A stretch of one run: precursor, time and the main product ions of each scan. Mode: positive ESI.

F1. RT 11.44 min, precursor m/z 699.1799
{"mz_values": [117.095, 175.135, 186.127, 351.225, 380.248, 389.254, 409.268, 409.771, 438.288, 438.787, 447.293, 467.311, 467.812, 496.329, 496.827, 505.338, 525.354, 554.372, 679.460, 696.459, 696.712, 696.965], "intensity_values": [36, 31, 27, 39, 66, 52, 87, 41, 89, 40, 59, 100, 47, 69, 27, 51, 44, 30, 32, 35, 33, 32]}

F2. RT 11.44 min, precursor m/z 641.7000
{"mz_values": [117.095, 216.926, 482.324, 518.851, 533.342, 638.167, 638.430, 638.773, 639.958], "intensity_values": [74, 75, 82, 62, 62, 78, 64, 71, 100]}

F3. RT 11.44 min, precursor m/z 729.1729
{"mz_values": [706.149, 706.376, 706.484, 706.701, 706.818, 707.153, 707.489, 707.821, 710.972, 711.222, 711.475, 725.500, 726.484, 726.823, 727.499], "intensity_values": [100, 2, 99, 2, 68, 31, 12, 3, 4, 4, 6, 3, 4, 3, 2]}

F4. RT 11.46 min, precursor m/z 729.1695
{"mz_values": [706.153, 706.487, 706.821, 707.153, 707.488, 707.822, 711.226, 711.476, 725.491, 726.163, 726.492, 726.816], "intensity_values": [84, 100, 62, 29, 12, 4, 4, 4, 3, 3, 3, 2]}

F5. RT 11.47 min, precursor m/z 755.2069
{"mz_values": [99.087, 117.094, 409.269, 453.795, 467.313, 511.330, 679.462, 706.150, 706.487, 706.820, 707.154, 707.477, 735.508, 735.833, 736.166, 736.507, 737.499, 739.507, 752.182, 752.489, 752.861, 753.509], "intensity_values": [13, 18, 11, 12, 14, 15, 12, 89, 100, 68, 35, 12, 42, 30, 15, 16, 12, 12, 12, 11, 12, 14]}

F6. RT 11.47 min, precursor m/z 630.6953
{"mz_values": [115.082, 226.954, 547.363, 627.415, 627.674], "intensity_values": [83, 100, 88, 79, 97]}

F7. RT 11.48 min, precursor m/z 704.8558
{"mz_values": [117.095, 186.128, 371.243, 380.247, 389.254, 409.271, 438.291, 438.791, 447.296, 467.311, 467.813, 496.331, 496.831, 505.335, 525.352, 525.855, 554.374, 563.381, 621.417, 679.461, 702.969, 703.225], "intensity_values": [37, 36, 31, 50, 57, 69, 78, 39, 75, 100, 53, 70, 38, 48, 58, 35, 31, 46, 58, 70, 31, 45]}

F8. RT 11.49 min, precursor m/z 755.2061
{"mz_values": [438.291, 453.297, 453.794, 496.333, 511.341, 525.354, 563.375, 679.472, 706.149, 706.485, 706.825, 707.156, 707.479, 711.469, 735.504, 735.837, 735.909, 736.165, 737.505, 752.197, 752.527, 753.204], "intensity_values": [17, 15, 18, 19, 14, 15, 19, 15, 70, 100, 75, 26, 13, 15, 15, 25, 12, 23, 16, 13, 38, 16]}

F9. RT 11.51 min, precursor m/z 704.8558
{"mz_values": [117.094, 186.127, 313.202, 380.248, 389.253, 409.269, 438.290, 438.790, 447.292, 467.309, 467.811, 496.331, 496.833, 505.336, 525.352, 525.855, 554.371, 563.378, 621.415, 679.458, 702.981, 703.223], "intensity_values": [44, 40, 40, 62, 69, 73, 100, 50, 84, 94, 41, 92, 42, 56, 56, 41, 58, 56, 62, 87, 38, 53]}

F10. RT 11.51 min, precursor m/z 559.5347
{"mz_values": [158.970], "intensity_values": [100]}

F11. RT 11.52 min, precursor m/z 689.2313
{"mz_values": [99.082, 108.089, 117.095, 157.126, 175.136, 177.123, 389.249, 432.266, 447.301, 635.429, 670.207, 674.698, 685.454, 685.709, 686.208, 686.698, 686.800, 687.137, 687.470], "intensity_values": [3, 8, 5, 5, 6, 3, 5, 3, 6, 3, 3, 4, 4, 11, 10, 4, 90, 100, 50]}

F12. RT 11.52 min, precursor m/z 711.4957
{"mz_values": [233.180, 373.241, 380.247, 389.248, 402.254, 409.267, 431.283, 467.315, 489.821, 496.325, 692.214, 692.471, 706.490, 706.817, 707.154, 707.485, 707.823, 708.156, 708.490, 709.486, 709.735, 709.987], "intensity_values": [5, 5, 7, 5, 8, 8, 9, 6, 6, 7, 11, 6, 7, 9, 13, 36, 100, 49, 16, 6, 19, 11]}

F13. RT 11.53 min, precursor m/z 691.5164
{"mz_values": [99.084, 108.090, 115.079, 117.093, 157.125, 233.176, 505.344, 564.379, 621.419, 677.956, 687.809, 687.968, 688.148, 688.208, 688.471, 688.960, 689.209, 689.365, 689.460, 689.711, 689.808, 689.960], "intensity_values": [3, 7, 3, 5, 4, 4, 3, 3, 3, 3, 3, 4, 3, 5, 9, 61, 100, 3, 80, 58, 3, 23]}

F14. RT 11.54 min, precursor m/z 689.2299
{"mz_values": [87.048, 108.090, 115.080, 117.094, 137.112, 157.128, 175.135, 233.174, 255.157, 389.247, 447.292, 505.339, 621.418, 679.451, 685.713, 685.945, 686.202, 686.470, 686.719, 686.799, 687.137, 687.471], "intensity_values": [6, 8, 11, 9, 6, 5, 10, 6, 6, 5, 6, 5, 7, 5, 6, 5, 7, 7, 5, 72, 100, 52]}

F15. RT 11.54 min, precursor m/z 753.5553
{"mz_values": [99.087, 117.093, 395.260, 409.266, 424.275, 438.287, 447.296, 482.315, 511.335, 525.355, 525.848, 706.145, 706.485, 706.817, 707.155, 707.493, 737.502, 750.179, 750.512, 751.004, 751.183, 751.498], "intensity_values": [14, 16, 20, 17, 26, 16, 21, 38, 23, 14, 15, 86, 100, 58, 31, 15, 17, 17, 28, 16, 14, 15]}

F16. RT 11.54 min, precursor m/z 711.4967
{"mz_values": [186.125, 402.260, 409.269, 431.283, 438.285, 460.301, 467.813, 518.343, 621.409, 687.133, 706.484, 706.820, 707.148, 707.486, 707.823, 707.949, 708.154, 708.486, 708.824, 709.478, 709.738, 709.981], "intensity_values": [4, 3, 3, 3, 5, 3, 4, 4, 3, 4, 6, 10, 5, 26, 100, 3, 42, 17, 6, 6, 8, 14]}

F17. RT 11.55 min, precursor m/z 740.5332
{"mz_values": [86.101, 132.107, 175.137, 409.273, 447.296, 467.310, 496.833, 554.371, 563.378, 621.407, 679.458, 700.471, 720.824, 721.163, 721.494, 721.826, 722.215, 736.859, 737.238, 737.497, 738.513, 738.753], "intensity_values": [13, 25, 11, 14, 17, 11, 15, 13, 12, 12, 20, 13, 100, 75, 40, 31, 15, 11, 15, 23, 23, 10]}

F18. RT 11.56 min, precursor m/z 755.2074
{"mz_values": [117.096, 380.248, 389.247, 409.267, 419.259, 424.272, 438.291, 447.288, 453.294, 467.307, 482.313, 496.327, 511.330, 540.356, 540.852, 621.418, 679.463, 706.149, 706.481, 706.818, 707.154, 737.502], "intensity_values": [27, 19, 22, 21, 23, 27, 30, 25, 26, 20, 38, 26, 19, 22, 21, 30, 21, 61, 100, 73, 28, 32]}

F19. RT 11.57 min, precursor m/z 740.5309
{"mz_values": [117.094, 132.105, 215.149, 380.244, 389.251, 431.283, 438.288, 447.295, 467.310, 679.450, 700.208, 720.827, 721.164, 721.494, 721.824, 722.470, 736.982, 737.241, 737.495, 738.505, 738.758, 739.008], "intensity_values": [23, 49, 20, 19, 22, 25, 20, 37, 31, 23, 21, 100, 99, 65, 27, 22, 26, 23, 42, 24, 20, 23]}

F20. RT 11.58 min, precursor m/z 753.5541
{"mz_values": [117.095, 409.269, 424.273, 447.289, 453.298, 467.311, 482.319, 496.334, 505.332, 511.330, 511.837, 540.356, 554.365, 621.415, 679.465, 706.146, 706.483, 706.813, 707.478, 750.162, 750.506, 751.505], "intensity_values": [18, 29, 30, 17, 35, 21, 22, 28, 22, 27, 21, 27, 18, 26, 21, 85, 100, 71, 21, 17, 22, 18]}

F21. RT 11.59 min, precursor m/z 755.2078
{"mz_values": [389.253, 395.254, 409.261, 424.271, 438.291, 453.293, 467.311, 482.314, 496.331, 505.331, 511.337, 511.835, 554.373, 621.411, 706.150, 706.485, 706.817, 707.148, 737.501], "intensity_values": [31, 29, 49, 45, 40, 34, 40, 30, 45, 34, 31, 31, 32, 30, 71, 100, 66, 27, 27]}

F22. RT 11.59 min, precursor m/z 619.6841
{"mz_values": [477.979, 496.331, 617.420], "intensity_values": [38, 35, 100]}

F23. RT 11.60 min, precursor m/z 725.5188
{"mz_values": [409.268, 496.327, 525.347, 689.211, 706.149, 706.482, 706.736, 706.816, 707.152, 707.490, 707.809, 711.462, 721.160, 721.495, 721.829, 721.980, 722.163, 722.235, 722.477, 722.732, 722.987, 723.230], "intensity_values": [3, 2, 2, 2, 98, 100, 3, 69, 29, 9, 3, 2, 3, 6, 23, 6, 16, 8, 13, 6, 6, 3]}

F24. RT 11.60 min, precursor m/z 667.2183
{"mz_values": [158.969, 175.139, 438.299, 446.289, 584.384, 652.685, 663.418, 663.689, 663.871, 663.939, 664.194, 664.440, 665.434], "intensity_values": [22, 12, 13, 17, 16, 14, 13, 100, 17, 94, 42, 30, 32]}

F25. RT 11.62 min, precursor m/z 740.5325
{"mz_values": [117.096, 132.106, 175.136, 389.248, 409.265, 431.277, 438.285, 447.299, 460.303, 467.310, 489.318, 496.327, 525.350, 621.422, 720.828, 721.163, 721.491, 736.744, 736.987, 737.238, 737.496, 738.504], "intensity_values": [50, 40, 44, 39, 53, 53, 48, 39, 54, 39, 38, 39, 40, 45, 61, 100, 37, 68, 87, 84, 79, 48]}

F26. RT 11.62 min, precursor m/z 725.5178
{"mz_values": [117.094, 380.247, 389.253, 409.268, 447.294, 496.325, 563.384, 621.425, 706.150, 706.385, 706.485, 706.819, 707.153, 707.489, 710.970, 721.831, 721.978, 722.162, 722.232, 722.487, 722.729, 722.970], "intensity_values": [3, 3, 4, 4, 4, 4, 4, 4, 95, 4, 100, 57, 28, 7, 5, 15, 7, 12, 14, 16, 4, 5]}

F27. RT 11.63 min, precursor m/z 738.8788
{"mz_values": [117.096, 380.243, 402.261, 431.276, 460.302, 467.306, 489.328, 518.347, 547.365, 621.417, 679.452, 720.830, 725.489, 735.505, 735.746, 735.840, 735.998, 736.172, 736.494, 736.738, 736.985, 737.238], "intensity_values": [22, 19, 20, 20, 25, 25, 18, 23, 21, 21, 23, 21, 15, 27, 20, 42, 16, 19, 72, 100, 71, 43]}

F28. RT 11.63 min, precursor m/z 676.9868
{"mz_values": [447.286, 504.338, 526.844, 554.372, 584.396, 591.383, 606.904, 635.924, 656.440, 673.941, 674.110, 674.192, 674.447, 674.703, 674.915, 674.956, 675.206, 675.427], "intensity_values": [35, 30, 29, 32, 31, 30, 35, 32, 63, 58, 45, 42, 80, 100, 38, 49, 40, 30]}

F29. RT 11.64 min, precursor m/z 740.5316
{"mz_values": [117.095, 157.127, 389.248, 402.264, 409.269, 431.280, 438.288, 447.294, 460.300, 467.314, 467.810, 489.329, 496.331, 518.344, 525.351, 679.454, 736.734, 736.993, 737.245, 737.500, 738.505, 738.758], "intensity_values": [40, 43, 44, 58, 52, 54, 71, 52, 73, 53, 47, 45, 79, 67, 52, 50, 49, 100, 85, 99, 39, 40]}

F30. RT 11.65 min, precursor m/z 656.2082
{"mz_values": [176.071, 475.311, 591.399, 641.674, 641.927, 652.467, 652.689, 652.936, 653.193, 653.453, 654.470], "intensity_values": [16, 16, 14, 25, 14, 16, 75, 100, 56, 27, 16]}

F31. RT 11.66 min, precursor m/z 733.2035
{"mz_values": [117.094, 402.262, 409.260, 431.285, 433.276, 438.289, 447.295, 460.300, 460.803, 467.314, 489.819, 496.332, 518.348, 525.354, 563.378, 706.151, 706.486, 706.817, 707.155, 707.485, 707.825, 729.483], "intensity_values": [13, 19, 15, 17, 17, 17, 14, 16, 16, 18, 12, 23, 16, 14, 13, 22, 26, 100, 61, 21, 14, 14]}

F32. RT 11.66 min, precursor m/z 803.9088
{"mz_values": [87.048, 226.952, 526.335, 706.502, 725.496, 725.836, 726.161, 740.173, 740.516, 740.842, 754.854, 755.184, 755.519, 755.842, 784.214, 796.564], "intensity_values": [35, 26, 29, 27, 34, 38, 39, 89, 71, 38, 100, 98, 68, 30, 26, 27]}

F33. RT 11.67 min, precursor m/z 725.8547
{"mz_values": [380.249, 389.255, 409.272, 438.290, 438.797, 447.293, 467.315, 467.817, 496.332, 496.833, 505.340, 525.358, 554.377, 563.381, 621.420, 679.463, 706.152, 706.487, 706.819, 707.157, 707.492, 722.487], "intensity_values": [16, 19, 19, 20, 14, 16, 14, 12, 18, 11, 15, 14, 17, 13, 16, 10, 96, 100, 51, 21, 13, 16]}

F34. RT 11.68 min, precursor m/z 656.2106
{"mz_values": [216.931, 226.953, 497.325, 591.391, 652.686, 652.937, 653.187, 653.426, 653.788], "intensity_values": [20, 25, 19, 17, 100, 60, 29, 22, 18]}

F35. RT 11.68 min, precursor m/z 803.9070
{"mz_values": [226.957, 533.359, 667.699, 706.477, 725.834, 726.170, 740.180, 740.507, 740.835, 741.171, 754.848, 755.184, 755.521, 755.853, 756.189, 797.537], "intensity_values": [62, 58, 48, 64, 100, 82, 44, 92, 50, 52, 77, 99, 47, 66, 47, 45]}

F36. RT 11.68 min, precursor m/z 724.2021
{"mz_values": [117.097, 380.247, 380.751, 409.269, 438.288, 447.293, 467.307, 496.338, 505.339, 525.352, 554.374, 563.379, 679.463, 706.151, 706.489, 706.823, 720.825, 721.163, 721.497, 721.824, 721.988, 722.487], "intensity_values": [13, 16, 13, 25, 27, 15, 23, 19, 26, 22, 20, 16, 15, 45, 43, 23, 63, 100, 61, 30, 18, 15]}

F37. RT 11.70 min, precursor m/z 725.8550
{"mz_values": [117.095, 186.128, 380.249, 389.252, 409.269, 438.289, 438.791, 447.294, 467.309, 467.814, 496.335, 505.339, 525.352, 525.853, 554.370, 563.379, 583.394, 679.457, 706.153, 706.487, 706.822, 707.151], "intensity_values": [29, 28, 36, 28, 51, 73, 28, 55, 59, 40, 51, 37, 43, 28, 33, 31, 28, 37, 100, 77, 40, 52]}

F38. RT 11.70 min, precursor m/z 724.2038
{"mz_values": [380.251, 389.253, 409.269, 438.291, 438.790, 447.297, 467.313, 496.329, 505.337, 525.355, 563.378, 621.417, 706.155, 706.487, 706.815, 720.830, 721.160, 721.497, 721.841, 721.982, 722.164, 722.485], "intensity_values": [39, 39, 70, 43, 45, 52, 39, 46, 52, 39, 45, 37, 70, 72, 35, 100, 93, 93, 60, 43, 35, 40]}

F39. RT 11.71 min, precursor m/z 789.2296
{"mz_values": [157.122, 417.267, 563.384, 709.488, 725.505, 725.835, 726.169, 737.489, 740.169, 740.513, 740.842, 741.177, 769.868, 786.215, 786.890], "intensity_values": [20, 17, 17, 19, 37, 40, 25, 15, 44, 100, 70, 25, 20, 19, 23]}

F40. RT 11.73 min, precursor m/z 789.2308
{"mz_values": [115.082, 351.231, 373.244, 409.256, 417.262, 446.291, 447.293, 475.808, 533.344, 533.852, 714.742, 725.504, 725.842, 726.170, 740.178, 740.500, 740.840, 741.177, 741.515, 769.857, 787.536], "intensity_values": [12, 13, 14, 18, 14, 12, 12, 12, 15, 13, 24, 32, 57, 29, 89, 100, 56, 36, 29, 23, 32]}

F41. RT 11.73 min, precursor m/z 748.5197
{"mz_values": [706.483, 725.412, 725.497, 725.834, 726.067, 726.168, 726.501, 726.834, 727.169, 728.741, 745.501, 745.834, 746.171, 746.498], "intensity_values": [2, 3, 93, 100, 3, 63, 32, 13, 4, 2, 4, 4, 4, 3]}

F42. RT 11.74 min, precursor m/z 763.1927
{"mz_values": [132.106, 389.254, 706.490, 725.484, 725.819, 726.155, 740.173, 740.286, 740.509, 740.761, 740.843, 741.180, 741.437, 741.508, 741.851, 742.187, 759.526, 759.860, 760.193, 760.503, 760.855, 761.514], "intensity_values": [3, 3, 3, 6, 3, 3, 94, 3, 100, 4, 81, 46, 3, 14, 7, 4, 6, 7, 5, 5, 4, 4]}

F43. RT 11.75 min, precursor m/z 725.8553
{"mz_values": [117.095, 380.247, 389.251, 409.269, 409.771, 438.289, 438.794, 447.294, 467.311, 467.813, 496.330, 496.832, 505.333, 525.354, 525.851, 554.369, 563.381, 583.396, 621.416, 679.463, 706.155, 706.489], "intensity_values": [43, 55, 41, 68, 35, 100, 41, 62, 65, 37, 66, 39, 44, 56, 35, 35, 38, 36, 54, 76, 33, 38]}

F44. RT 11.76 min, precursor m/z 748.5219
{"mz_values": [725.499, 725.833, 726.169, 726.503, 726.840, 727.172, 727.514, 745.181, 745.503, 745.847, 746.169, 746.506], "intensity_values": [93, 100, 69, 34, 14, 4, 3, 2, 4, 3, 4, 2]}

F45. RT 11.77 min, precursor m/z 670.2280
{"mz_values": [655.934, 656.190, 656.440, 666.696, 666.946, 667.197, 667.446, 667.697, 667.948, 668.200], "intensity_values": [4, 4, 3, 3, 49, 100, 73, 41, 20, 7]}

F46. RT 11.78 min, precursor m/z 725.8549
{"mz_values": [313.199, 371.244, 380.248, 389.252, 409.268, 438.290, 438.791, 447.296, 467.307, 467.810, 496.332, 496.831, 505.337, 525.353, 525.851, 554.373, 563.373, 621.418, 679.461], "intensity_values": [41, 39, 84, 53, 97, 100, 65, 59, 89, 45, 87, 41, 64, 64, 40, 73, 53, 51, 81]}

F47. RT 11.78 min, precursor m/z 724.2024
{"mz_values": [175.138, 371.242, 380.249, 389.252, 409.270, 438.290, 438.796, 447.295, 467.311, 467.816, 496.331, 496.835, 505.335, 525.356, 525.856, 554.371, 554.873, 563.376, 583.394, 621.420, 679.463, 721.488], "intensity_values": [30, 33, 53, 66, 69, 85, 41, 58, 100, 68, 62, 34, 51, 49, 41, 37, 33, 36, 35, 50, 62, 41]}

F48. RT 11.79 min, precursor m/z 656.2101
{"mz_values": [226.954, 349.187, 447.293, 511.334, 583.400, 653.097], "intensity_values": [77, 78, 70, 100, 68, 70]}

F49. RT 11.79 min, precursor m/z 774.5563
{"mz_values": [117.095, 132.106, 409.273, 453.285, 482.319, 496.842, 540.359, 709.483, 725.497, 725.833, 726.164, 726.506, 726.829, 754.855, 755.183, 755.518, 755.842, 767.527, 771.875, 772.033, 772.202], "intensity_values": [14, 9, 8, 12, 12, 9, 17, 8, 78, 100, 72, 33, 14, 19, 22, 17, 11, 8, 19, 9, 16]}

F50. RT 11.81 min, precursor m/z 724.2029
{"mz_values": [117.096, 175.136, 233.178, 371.242, 380.250, 389.254, 409.267, 438.289, 438.792, 447.295, 467.310, 467.813, 496.330, 496.832, 505.334, 525.354, 554.374, 563.378, 621.422, 679.461, 680.464, 721.491], "intensity_values": [36, 35, 33, 36, 61, 55, 82, 81, 44, 82, 100, 37, 83, 46, 52, 59, 60, 49, 59, 58, 37, 33]}

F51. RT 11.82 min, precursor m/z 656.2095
{"mz_values": [424.271, 496.330, 505.341, 547.370, 642.428], "intensity_values": [68, 81, 100, 71, 74]}

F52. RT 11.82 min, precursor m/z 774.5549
{"mz_values": [117.096, 157.123, 226.952, 395.254, 409.273, 424.266, 438.784, 453.294, 467.312, 467.814, 511.341, 540.361, 563.371, 725.499, 725.834, 726.164, 726.506, 737.500, 771.541, 772.535, 772.785, 773.015], "intensity_values": [9, 11, 10, 13, 13, 13, 9, 13, 11, 9, 9, 12, 9, 68, 100, 68, 32, 11, 9, 13, 9, 11]}

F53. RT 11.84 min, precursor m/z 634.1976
{"mz_values": [158.967, 226.954, 630.669, 632.439], "intensity_values": [77, 100, 48, 50]}

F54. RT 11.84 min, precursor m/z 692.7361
{"mz_values": [158.968, 226.957, 425.263, 677.965, 678.472, 688.959, 689.205, 689.458, 689.707, 689.959], "intensity_values": [13, 20, 12, 22, 31, 18, 100, 65, 46, 33]}

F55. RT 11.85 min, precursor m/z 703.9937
{"mz_values": [226.960, 439.783, 642.925, 700.208, 700.468, 700.965, 701.466, 701.807, 702.478], "intensity_values": [35, 33, 40, 48, 100, 45, 39, 40, 70]}

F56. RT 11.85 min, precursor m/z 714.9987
{"mz_values": [117.095, 186.127, 331.212, 351.223, 380.249, 380.750, 389.252, 409.269, 409.773, 438.290, 438.786, 447.294, 467.310, 467.808, 496.330, 496.832, 505.336, 525.349, 554.372, 583.393, 612.407, 679.456], "intensity_values": [25, 22, 21, 33, 68, 23, 34, 98, 29, 73, 44, 34, 77, 37, 100, 41, 29, 48, 41, 31, 32, 22]}

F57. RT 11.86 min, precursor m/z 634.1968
{"mz_values": [158.967, 226.953, 632.428], "intensity_values": [100, 99, 68]}

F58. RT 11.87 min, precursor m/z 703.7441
{"mz_values": [226.956, 380.243, 391.233, 405.252, 431.260, 453.298, 610.407, 689.200, 700.202, 700.464, 701.459, 702.144], "intensity_values": [49, 50, 46, 41, 51, 43, 41, 48, 66, 100, 80, 46]}

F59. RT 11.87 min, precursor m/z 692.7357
{"mz_values": [226.957, 415.933, 606.907, 627.404, 678.199, 688.946, 689.206, 689.453, 689.709, 689.956], "intensity_values": [25, 22, 25, 26, 41, 28, 100, 78, 64, 28]}

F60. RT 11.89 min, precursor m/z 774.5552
{"mz_values": [117.094, 395.249, 419.263, 424.272, 424.771, 467.314, 482.316, 496.335, 511.335, 525.850, 540.356, 569.385, 725.496, 725.832, 726.163, 726.500, 726.824, 737.501, 771.524, 772.267, 772.535, 773.016], "intensity_values": [14, 23, 19, 17, 13, 13, 24, 22, 17, 13, 14, 13, 56, 100, 46, 29, 16, 13, 13, 17, 12, 21]}

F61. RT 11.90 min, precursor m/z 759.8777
{"mz_values": [99.086, 117.093, 132.104, 186.125, 371.240, 380.246, 402.764, 431.285, 438.284, 447.292, 460.308, 467.312, 496.330, 505.332, 525.356, 553.361, 563.367, 738.494, 740.169, 740.504, 740.836, 741.167], "intensity_values": [19, 25, 46, 18, 18, 29, 18, 19, 25, 17, 30, 35, 43, 22, 19, 18, 25, 17, 100, 76, 57, 32]}

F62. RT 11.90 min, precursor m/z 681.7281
{"mz_values": [645.183, 666.945, 667.187, 667.444, 667.697, 677.950, 678.132, 678.201, 678.454, 678.704, 678.959, 679.204, 679.408, 679.456, 679.704], "intensity_values": [14, 12, 15, 38, 22, 22, 14, 91, 100, 64, 31, 25, 19, 56, 13]}

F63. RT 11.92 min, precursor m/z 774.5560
{"mz_values": [186.128, 419.258, 424.267, 438.289, 447.294, 453.292, 467.307, 477.297, 482.822, 489.321, 496.326, 511.333, 525.345, 563.370, 725.498, 725.835, 726.170, 726.497, 737.509, 760.181, 772.530, 773.019], "intensity_values": [28, 22, 32, 34, 29, 48, 26, 23, 22, 25, 35, 27, 22, 21, 68, 100, 80, 46, 27, 26, 22, 35]}

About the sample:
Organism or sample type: Mus musculus
Instrument: impact
Infection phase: post
Health: Chagas disease (infected)
Time: day 24 post-infection
Treatment: Trypanosoma cruzi infection (CL+Luc)
Material: feces
Latitude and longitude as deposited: 32.84 N, 117.26 W
Extract: 50% methanol
Method: LC-MS C18 positive ESI, maXis Impact
Tags: Chagas, fecal, Trypanosoma cruzi
Accession: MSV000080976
